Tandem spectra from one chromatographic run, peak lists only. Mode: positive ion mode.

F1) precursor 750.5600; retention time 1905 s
m/z 451.307, 8; 463.379, 6; 494.478, 7; 510.149, 6; 521.108, 6; 523.494, 7; 562.516, 9; 563.606, 6; 564.248, 6; 582.480, 6; 604.718, 6; 606.447, 7; 618.312, 9; 619.483, 6; 620.516, 8; 626.717, 8; 629.143, 6; 662.767, 8; 663.828, 8; 665.236, 30; 666.066, 7; 668.513, 7; 676.601, 11; 689.540, 10; 690.601, 44; 691.436, 10; 692.470, 19; 693.743, 6; 706.599, 7; 714.507, 11; 715.431, 15; 721.703, 6; 731.871, 18; 732.790, 100; 733.527, 23; 741.505, 9.

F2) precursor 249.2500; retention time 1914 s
m/z 118.131, 30; 132.101, 100; 132.938, 1; 187.202, 1; 189.203, 2; 191.217, 1; 203.235, 2; 207.204, 2; 231.162, 11; 232.181, 1.

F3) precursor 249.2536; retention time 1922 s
m/z 118.112, 29; 132.122, 100; 187.239, 1; 189.158, 2; 191.200, 2; 203.213, 2; 205.210, 2; 207.069, 1; 231.233, 9.

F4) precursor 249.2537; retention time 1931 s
m/z 118.110, 27; 132.140, 100; 161.155, 1; 187.162, 1; 189.191, 3; 191.138, 1; 203.209, 2; 221.242, 1; 231.143, 10; 232.076, 1.

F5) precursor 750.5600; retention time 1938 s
m/z 294.954, 2; 494.573, 2; 507.698, 3; 511.381, 2; 521.546, 2; 562.676, 2; 567.796, 2; 576.397, 2; 578.421, 2; 590.219, 2; 591.782, 4; 603.379, 2; 620.516, 4; 628.971, 2; 634.604, 2; 638.528, 2; 662.451, 3; 663.622, 2; 665.138, 10; 665.909, 2; 668.117, 2; 687.442, 2; 690.239, 12; 691.051, 4; 691.817, 2; 692.513, 9; 706.416, 4; 707.331, 2; 714.367, 5; 715.444, 5; 720.179, 3; 723.904, 2; 731.893, 7; 732.708, 24; 733.565, 6; 750.565, 100.

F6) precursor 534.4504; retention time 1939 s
m/z 167.074, 4; 307.198, 4; 329.225, 6; 343.253, 4; 360.913, 6; 363.287, 4; 388.961, 4; 402.124, 4; 404.272, 4; 415.863, 10; 418.138, 4; 421.154, 6; 432.279, 4; 433.259, 5; 435.148, 4; 439.290, 6; 446.289, 4; 447.263, 6; 449.266, 10; 459.127, 5; 460.371, 4; 473.281, 8; 474.225, 24; 475.121, 23; 476.173, 19; 477.217, 13; 488.419, 5; 489.377, 6; 490.502, 11; 491.366, 9; 498.162, 5; 499.174, 24; 502.308, 4; 516.330, 67; 517.222, 100; 525.509, 26.

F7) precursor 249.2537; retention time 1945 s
m/z 118.132, 29; 132.152, 100; 161.144, 1; 187.138, 1; 189.183, 3; 191.082, 2; 203.122, 2; 207.144, 2; 221.166, 1; 231.152, 10; 232.164, 1.

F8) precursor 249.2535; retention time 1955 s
m/z 132.146, 100; 189.114, 3; 203.120, 2; 207.137, 2; 231.146, 9.

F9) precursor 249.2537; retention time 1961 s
m/z 118.118, 30; 132.124, 100; 189.095, 2; 203.159, 3; 207.056, 2; 213.147, 1; 221.214, 1; 231.120, 10; 232.133, 1.

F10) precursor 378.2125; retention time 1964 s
m/z 85.087, 1; 99.138, 4; 101.109, 4; 111.080, 4; 112.954, 5; 115.138, 4; 123.137, 3; 142.168, 2; 155.161, 2; 157.114, 4; 195.104, 3; 231.266, 1; 248.164, 3; 272.285, 1; 290.171, 2; 291.209, 1; 293.110, 3; 301.215, 1; 302.201, 2; 304.138, 1; 315.221, 1; 316.295, 3; 318.111, 11; 319.239, 5; 320.176, 4; 332.326, 1; 334.139, 4; 335.157, 2; 337.215, 2; 342.250, 6; 343.191, 5; 348.997, 1; 359.362, 2; 360.296, 32; 361.294, 11; 378.217, 100.

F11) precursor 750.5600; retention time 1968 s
m/z 405.183, 5; 451.326, 6; 479.381, 8; 522.491, 9; 535.238, 5; 537.585, 7; 564.390, 6; 578.391, 9; 591.299, 6; 604.544, 8; 618.643, 7; 620.425, 26; 634.472, 6; 644.674, 10; 649.545, 7; 660.304, 8; 662.597, 13; 663.496, 6; 665.227, 38; 666.063, 10; 674.552, 9; 676.531, 15; 686.885, 11; 688.030, 7; 689.515, 10; 690.542, 45; 692.188, 14; 693.148, 17; 704.545, 10; 706.057, 13; 706.919, 10; 712.217, 6; 714.428, 18; 715.515, 11; 732.498, 100; 733.643, 29.

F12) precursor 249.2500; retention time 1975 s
m/z 118.109, 30; 132.113, 100; 189.120, 1; 191.167, 2; 203.240, 2; 207.151, 1; 213.167, 1; 231.135, 9.

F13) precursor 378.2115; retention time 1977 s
m/z 95.100, 5; 97.054, 12; 99.060, 22; 101.126, 9; 113.088, 8; 123.165, 13; 142.169, 5; 155.136, 6; 157.106, 7; 159.198, 4; 181.222, 4; 248.212, 11; 251.059, 5; 266.261, 5; 267.047, 4; 278.233, 6; 289.362, 4; 290.317, 10; 291.201, 4; 293.112, 9; 302.100, 6; 304.362, 7; 305.306, 6; 315.329, 7; 316.261, 10; 318.001, 36; 319.229, 12; 320.260, 9; 324.195, 4; 332.300, 11; 333.324, 5; 334.270, 9; 336.252, 8; 343.217, 12; 360.221, 100; 361.194, 35.

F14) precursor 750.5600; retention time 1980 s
m/z 387.297, 5; 461.074, 5; 488.273, 6; 494.442, 8; 505.450, 5; 521.606, 5; 562.472, 5; 564.450, 5; 575.581, 5; 590.554, 5; 591.374, 7; 603.515, 5; 605.294, 6; 618.411, 6; 620.486, 16; 626.636, 9; 634.007, 6; 662.482, 8; 663.735, 13; 665.341, 34; 672.597, 5; 676.249, 17; 677.106, 5; 687.610, 5; 689.565, 8; 690.496, 41; 692.456, 29; 704.445, 7; 705.516, 8; 706.454, 11; 714.252, 9; 715.532, 16; 722.471, 5; 732.595, 100; 733.562, 32; 741.301, 5.

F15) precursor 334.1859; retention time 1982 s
m/z 97.071, 22; 99.086, 17; 101.059, 33; 109.059, 17; 113.119, 19; 131.133, 7; 133.092, 7; 141.087, 9; 149.194, 17; 151.115, 7; 155.135, 11; 157.112, 15; 167.165, 15; 169.110, 25; 171.159, 11; 181.219, 9; 183.052, 11; 194.202, 7; 202.961, 7; 204.236, 10; 215.135, 57; 246.221, 12; 249.138, 14; 257.173, 8; 259.285, 8; 274.172, 43; 275.166, 9; 276.056, 22; 288.080, 11; 290.241, 24; 292.316, 14; 298.220, 9; 299.190, 30; 306.266, 7; 316.272, 100; 317.200, 100.

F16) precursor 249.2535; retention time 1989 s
m/z 118.119, 29; 132.121, 100; 161.098, 2; 175.087, 1; 187.179, 1; 189.030, 2; 191.101, 1; 203.205, 2; 207.205, 1; 213.168, 2; 231.128, 11.

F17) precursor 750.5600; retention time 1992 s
m/z 283.335, 2; 433.363, 2; 479.574, 3; 493.481, 3; 497.088, 2; 520.496, 2; 537.524, 3; 575.533, 2; 590.528, 2; 604.716, 2; 618.491, 3; 619.587, 2; 620.476, 5; 626.702, 2; 629.408, 2; 631.061, 3; 634.441, 2; 652.624, 2; 662.509, 2; 663.680, 2; 665.215, 9; 666.014, 4; 677.410, 2; 690.299, 17; 691.355, 3; 692.461, 6; 704.779, 2; 705.732, 3; 706.588, 4; 707.333, 2; 714.036, 3; 723.605, 2; 732.007, 5; 732.698, 28; 733.435, 12; 750.559, 100.

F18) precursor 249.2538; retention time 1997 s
m/z 118.125, 28; 132.097, 100; 132.926, 1; 187.241, 1; 189.155, 1; 191.116, 2; 193.062, 1; 203.182, 2; 207.074, 2; 213.088, 1; 231.150, 10.

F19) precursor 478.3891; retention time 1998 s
m/z 265.125, 2; 291.316, 2; 293.196, 3; 307.351, 2; 309.260, 3; 337.306, 4; 347.333, 2; 348.251, 2; 349.308, 2; 361.143, 2; 365.214, 4; 372.998, 3; 378.378, 2; 379.306, 3; 390.314, 3; 391.232, 3; 393.262, 4; 397.153, 3; 405.343, 3; 415.351, 2; 416.323, 2; 417.406, 4; 418.220, 9; 419.231, 13; 420.162, 6; 421.184, 7; 433.346, 3; 434.505, 3; 435.238, 3; 436.195, 2; 442.298, 3; 443.275, 13; 460.381, 28; 461.283, 33; 469.431, 3; 478.385, 100.

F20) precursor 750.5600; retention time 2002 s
m/z 311.301, 9; 381.378, 6; 436.373, 7; 448.305, 8; 479.573, 8; 493.501, 10; 494.332, 6; 522.501, 8; 523.452, 6; 562.468, 7; 591.291, 6; 599.221, 6; 602.650, 8; 614.432, 7; 626.746, 13; 634.469, 7; 653.777, 7; 662.500, 10; 663.514, 7; 664.821, 7; 665.434, 24; 666.360, 10; 669.437, 7; 687.405, 9; 689.724, 11; 690.441, 37; 691.519, 6; 692.491, 17; 693.263, 14; 704.629, 6; 706.935, 11; 712.250, 7; 714.455, 18; 715.382, 15; 732.620, 100; 733.661, 29.

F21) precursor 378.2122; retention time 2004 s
m/z 95.133, 5; 97.071, 8; 99.069, 13; 101.128, 6; 109.146, 7; 111.088, 7; 113.068, 13; 115.112, 8; 121.084, 4; 123.088, 19; 141.100, 5; 142.105, 4; 151.107, 6; 157.138, 6; 242.934, 4; 248.093, 6; 272.289, 4; 278.108, 4; 290.195, 5; 292.957, 12; 301.355, 4; 307.274, 4; 311.368, 4; 318.188, 25; 319.127, 14; 320.088, 9; 321.086, 4; 332.996, 5; 334.366, 6; 336.215, 6; 342.094, 12; 343.174, 9; 360.229, 100; 361.153, 51; 363.135, 4; 369.121, 5.

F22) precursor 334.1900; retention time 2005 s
m/z 97.097, 20; 99.135, 13; 101.108, 22; 108.932, 20; 111.032, 12; 113.099, 12; 115.145, 10; 125.047, 6; 127.026, 7; 139.059, 6; 143.097, 6; 149.153, 9; 157.042, 10; 169.057, 9; 171.172, 8; 191.072, 7; 193.096, 8; 203.173, 8; 215.134, 48; 246.204, 9; 248.811, 11; 257.201, 9; 260.063, 9; 262.133, 10; 271.197, 10; 274.248, 34; 276.163, 22; 278.260, 8; 288.094, 10; 290.274, 11; 291.290, 6; 292.270, 13; 298.219, 16; 299.196, 9; 316.231, 100; 317.118, 73.

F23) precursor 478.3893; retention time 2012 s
m/z 123.085, 3; 193.141, 2; 195.119, 3; 291.163, 3; 309.215, 3; 333.110, 3; 347.123, 3; 349.218, 3; 359.225, 2; 361.181, 3; 362.184, 3; 365.292, 5; 375.266, 2; 379.144, 4; 391.229, 5; 393.149, 7; 394.169, 3; 401.367, 4; 411.188, 3; 415.314, 3; 417.263, 6; 418.313, 10; 419.170, 17; 420.101, 8; 421.157, 9; 433.218, 4; 434.039, 2; 435.214, 5; 436.214, 3; 442.229, 4; 443.209, 11; 459.366, 3; 460.329, 32; 461.221, 41; 469.495, 3; 478.384, 100.

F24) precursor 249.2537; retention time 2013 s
m/z 118.109, 28; 132.120, 100; 133.112, 1; 189.208, 2; 191.045, 2; 193.216, 1; 203.186, 2; 207.084, 1; 221.276, 1; 231.192, 11.

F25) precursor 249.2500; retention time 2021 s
m/z 118.098, 27; 132.131, 100; 187.238, 1; 189.091, 2; 191.145, 2; 193.089, 1; 203.148, 2; 205.138, 1; 207.212, 2; 231.137, 10.

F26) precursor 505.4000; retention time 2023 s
m/z 151.079, 5; 245.200, 6; 291.241, 5; 293.202, 5; 307.384, 5; 315.133, 5; 319.330, 6; 321.134, 5; 329.298, 7; 333.239, 6; 373.104, 8; 375.329, 11; 377.731, 6; 379.092, 5; 387.290, 6; 391.136, 8; 403.383, 6; 405.204, 13; 417.380, 15; 420.397, 6; 429.294, 6; 431.347, 11; 443.355, 7; 445.190, 44; 446.033, 13; 447.201, 36; 448.408, 5; 459.273, 17; 460.780, 5; 461.447, 12; 469.390, 19; 470.356, 5; 478.288, 10; 487.316, 100; 488.338, 47; 496.819, 21.

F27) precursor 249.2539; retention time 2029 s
m/z 118.136, 30; 132.084, 100; 187.220, 1; 189.131, 2; 191.107, 1; 203.195, 2; 205.170, 1; 207.188, 2; 213.250, 1; 221.235, 1; 231.114, 12.

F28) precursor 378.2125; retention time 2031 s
m/z 97.120, 10; 99.122, 16; 101.125, 9; 113.142, 9; 125.056, 3; 131.159, 5; 141.130, 10; 151.197, 4; 153.139, 4; 157.110, 8; 193.224, 4; 237.080, 4; 246.202, 4; 248.239, 11; 251.063, 4; 262.302, 4; 276.790, 8; 278.271, 5; 290.338, 7; 293.013, 10; 301.256, 6; 307.151, 3; 317.271, 4; 318.196, 40; 319.268, 12; 320.170, 6; 332.260, 7; 333.311, 3; 334.370, 7; 336.199, 8; 342.351, 8; 343.293, 14; 350.371, 6; 359.428, 4; 360.331, 100; 361.254, 58.

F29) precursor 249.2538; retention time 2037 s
m/z 118.141, 28; 132.154, 100; 187.180, 1; 189.166, 2; 191.176, 1; 203.195, 2; 207.160, 2; 221.253, 1; 231.235, 12; 232.128, 1.

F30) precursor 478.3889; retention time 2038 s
m/z 113.103, 10; 123.105, 6; 157.196, 8; 193.208, 6; 223.114, 6; 279.158, 6; 293.163, 7; 321.250, 6; 323.296, 9; 335.274, 6; 347.411, 8; 348.169, 7; 359.257, 9; 365.252, 12; 377.246, 10; 378.993, 9; 390.290, 12; 391.332, 18; 393.089, 17; 397.262, 8; 405.494, 8; 415.273, 7; 416.303, 7; 417.994, 39; 419.196, 28; 420.169, 23; 421.269, 24; 433.302, 17; 435.140, 12; 436.208, 6; 442.341, 19; 443.283, 22; 459.512, 14; 460.372, 85; 461.344, 100; 462.228, 8.

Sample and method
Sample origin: Homo sapiens
Acquired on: LTQ Velos ETD
Sample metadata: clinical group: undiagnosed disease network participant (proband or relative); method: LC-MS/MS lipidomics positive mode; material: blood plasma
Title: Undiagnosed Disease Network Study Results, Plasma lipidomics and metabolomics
